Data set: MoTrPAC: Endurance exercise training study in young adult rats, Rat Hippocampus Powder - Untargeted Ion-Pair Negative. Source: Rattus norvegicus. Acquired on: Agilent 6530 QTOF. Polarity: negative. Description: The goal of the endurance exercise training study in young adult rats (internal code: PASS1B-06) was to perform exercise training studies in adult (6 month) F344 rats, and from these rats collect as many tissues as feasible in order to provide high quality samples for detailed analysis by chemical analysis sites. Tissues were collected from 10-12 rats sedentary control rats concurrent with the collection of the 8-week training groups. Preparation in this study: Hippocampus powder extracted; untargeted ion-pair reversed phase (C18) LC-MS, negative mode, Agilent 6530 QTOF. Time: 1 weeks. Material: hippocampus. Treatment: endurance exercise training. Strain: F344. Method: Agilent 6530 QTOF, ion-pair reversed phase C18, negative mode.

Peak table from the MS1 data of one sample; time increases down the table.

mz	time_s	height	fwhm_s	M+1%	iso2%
472.063	404	3.4e3	7	-	-
656.973	404	3.1e3	9	-	-
1112.986	404	3.0e3	6	-	-
78.960	404	2.9e3	7	-	-
746.979	404	2.8e3	7	-	-
724.995	404	2.7e3	7	-	-
897.009	404	2.6e3	6	-	-
1016.966	404	2.5e3	7	44	-
918.992	404	2.5e3	7	37	-
850.971	404	2.4e3	8	-	-
1119.003	404	2.2e3	6	-	-
1110.996	404	2.0e3	7	41	-
844.956	404	1.9e3	9	-	-
938.984	404	1.6e3	10	41	90
1075.039	404	1.6e3	5	-	-
650.956	404	1.4e3	7	-	-
470.999	404	1.2e3	7	-	-
574.969	404	1.2e3	7	-	-
1069.022	404	1.1e3	6	-	-
1034.995	404	1.1e3	12	-	-
398.940	404	9.2e2	5	-	-
964.921	404	9.2e2	6	-	-
462.978	405	4.0e3	8	-	-
1022.984	405	3.4e3	7	32	18
1038.947	405	2.8e3	6	26	-
552.984	405	2.5e3	10	-	-
752.993	405	2.3e3	8	-	-
386.985	405	2.1e3	6	-	-
1044.964	405	1.8e3	8	-	-
1104.985	405	1.4e3	6	-	-
1134.970	405	1.3e3	7	-	-
1136.931	405	1.3e3	7	-	-
666.056	405	1.2e3	5	-	-
776.932	405	1.0e3	8	-	-
764.950	405	1.0e3	6	-	-
592.935	405	9.6e2	6	-	-
946.986	406	2.0e3	7	-	-
484.960	406	2.0e3	9	-	-
440.993	406	1.7e3	8	-	-
866.935	406	1.5e3	10	-	-
672.943	406	1.4e3	7	-	-
1060.931	406	1.0e3	7	-	-
960.961	406	9.2e2	8	-	-
560.954	406	8.8e2	9	-	-
478.947	406	8.7e2	9	-	-
1158.908	407	1.2e3	8	-	-
970.925	407	9.7e2	7	-	-
754.951	407	9.2e2	8	-	-
389.096	408	2.3e3	6	-	-
678.957	408	1.6e3	9	-	-
844.098	409	3.7e3	6	-	-
1060.076	409	2.8e3	3	-	-
964.058	409	2.5e3	4	61	42
710.036	409	2.2e3	6	-	-
1038.093	409	2.2e3	5	-	-
1158.052	409	1.5e3	6	-	-
1180.033	409	1.0e3	11	-	-
635.994	409	1.0e3	9	-	-
792.047	410	4.0e3	4	42	-
516.041	410	3.7e3	6	-	-
1121.110	410	3.1e3	6	54	-
1173.161	410	3.0e3	6	-	-
760.102	410	3.0e3	6	-	-
1099.127	410	2.8e3	5	-	-
1195.144	410	2.8e3	4	97	51
688.053	410	2.7e3	4	-	-
1039.102	410	2.5e3	8	-	-
588.087	410	2.5e3	8	-	-
888.065	410	2.2e3	6	-	-
770.063	410	2.0e3	5	79	-
486.047	410	1.6e3	8	-	-
868.090	410	1.4e3	10	-	-
448.074	410	1.3e3	5	-	-
1089.173	410	1.2e3	4	-	-
614.015	410	1.2e3	4	-	-
902.121	410	1.1e3	9	-	-
1017.118	411	3.7e3	5	57	28
995.136	411	3.2e3	5	-	-
851.119	411	3.2e3	5	-	-
905.131	411	3.1e3	6	28	-
1170.162	411	2.9e3	7	55	63
1130.202	411	2.9e3	5	46	-
949.098	411	2.9e3	4	-	-
679.106	411	2.6e3	5	-	-
921.098	411	2.6e3	6	-	-
895.171	411	2.6e3	7	-	-
943.080	411	2.2e3	6	-	-
691.062	411	2.0e3	8	-	-
1192.144	411	2.0e3	7	-	-
1190.134	411	2.0e3	7	-	-
1180.182	411	1.8e3	5	-	-
620.031	411	1.8e3	7	-	-
1114.238	411	1.8e3	5	-	-
1035.087	411	1.8e3	6	56	-
997.140	411	1.6e3	5	-	-
863.075	411	1.4e3	9	-	-
143.047	411	1.3e3	9	-	-
1116.102	411	1.2e3	4	-	-
917.153	411	1.1e3	9	-	-
961.056	411	9.6e2	5	-	-
350.041	411	9.5e2	4	-	-
885.057	411	8.8e2	4	-	-
1168.152	411	8.8e2	5	-	-
976.162	412	4.0e3	7	47	71
749.085	412	3.6e3	8	30	-
1084.167	412	2.7e3	5	-	-
841.093	412	2.1e3	7	41	68
580.122	412	2.0e3	7	-	-
1096.122	412	1.6e3	7	60	-
1020.125	412	1.5e3	6	-	-
300.049	412	1.3e3	13	-	-
448.017	412	1.3e3	15	-	-
1194.140	412	1.2e3	5	-	-
853.080	412	1.2e3	10	-	-
789.037	412	8.8e2	4	-	-
1174.171	413	3.9e3	7	64	-
942.224	413	3.8e3	6	51	-
498.103	413	3.7e3	8	-	-
191.019	413	3.4e3	6	-	-
476.077	413	3.2e3	7	-	-
1037.196	413	2.8e3	7	32	-
1040.201	413	2.6e3	5	-	-
324.087	413	1.9e3	8	-	-
495.082	413	1.8e3	6	-	-
1059.177	413	1.7e3	6	-	-
325.992	413	1.7e3	7	-	-
1056.169	413	1.7e3	6	-	-
666.076	413	1.3e3	5	-	-
1022.126	413	1.1e3	6	-	-
1077.053	413	1.0e3	12	-	-
941.129	414	4.0e3	7	37	-
1098.176	414	3.2e3	5	-	-
957.093	414	2.4e3	7	-	-
963.110	414	2.2e3	7	-	-
629.116	414	1.5e3	8	-	-
936.197	414	1.4e3	6	-	-
1070.174	414	1.3e3	4	-	-
732.019	414	1.3e3	20	-	-
861.076	414	1.3e3	12	-	-
129.020	414	1.2e3	4	-	-
807.061	414	1.1e3	9	-	-
865.996	414	1.0e3	8	-	-
867.091	415	3.4e3	13	-	-
747.134	415	2.8e3	6	40	-
634.046	415	2.6e3	6	-	-
612.065	415	2.5e3	9	-	-
730.113	415	2.4e3	11	41	-
1077.203	415	2.3e3	7	-	-
979.082	415	1.9e3	7	-	-
1114.147	415	1.8e3	6	-	-
935.111	415	1.7e3	6	-	-
883.059	415	1.7e3	8	-	-
753.182	415	1.5e3	12	-	-
889.079	415	1.4e3	7	-	-
987.047	415	1.3e3	10	-	-
1037.068	415	1.2e3	7	-	-
997.043	415	1.1e3	7	-	-
752.092	415	1.1e3	13	-	-
1137.121	415	9.2e2	6	-	-
881.107	416	3.8e3	7	42	31
568.009	416	3.2e3	8	-	-
903.093	416	2.8e3	8	-	-
746.040	416	2.5e3	7	-	-
456.018	416	2.5e3	9	-	-
785.083	416	2.3e3	7	-	-
695.090	416	2.1e3	5	-	-
589.993	416	1.9e3	9	-	-
1009.065	416	1.7e3	4	-	-
304.981	416	1.6e3	5	-	-
874.000	416	1.5e3	5	-	-
791.099	416	1.5e3	8	-	-
1092.160	416	1.5e3	11	-	-
628.031	416	1.5e3	8	-	-
880.014	416	1.5e3	6	-	-
995.048	416	1.3e3	7	-	-
621.148	416	9.4e2	7	-	-
897.075	417	3.4e3	7	-	-
1015.085	417	2.5e3	6	-	-
552.043	417	2.5e3	7	-	-
617.186	417	1.9e3	7	-	-
1001.069	417	1.7e3	6	40	-
805.976	417	1.4e3	8	-	-
1129.022	417	1.3e3	6	-	-
937.028	417	1.2e3	7	-	-
1135.040	417	1.1e3	7	-	-
438.955	417	1.1e3	10	-	-
901.031	417	1.0e3	6	-	-
1113.059	417	9.8e2	7	-	-
1134.115	417	9.5e2	5	-	-
1053.029	417	9.2e2	7	-	-
446.098	418	3.3e3	9	33	-
819.994	418	2.1e3	6	-	-
448.113	418	2.1e3	7	-	-
178.885	418	1.7e3	12	-	-
701.986	418	1.7e3	6	-	-
244.961	418	1.6e3	9	-	-
484.912	418	1.5e3	6	-	-
813.975	418	1.5e3	8	-	-
1031.049	418	1.5e3	7	-	-
473.989	418	1.4e3	8	-	-
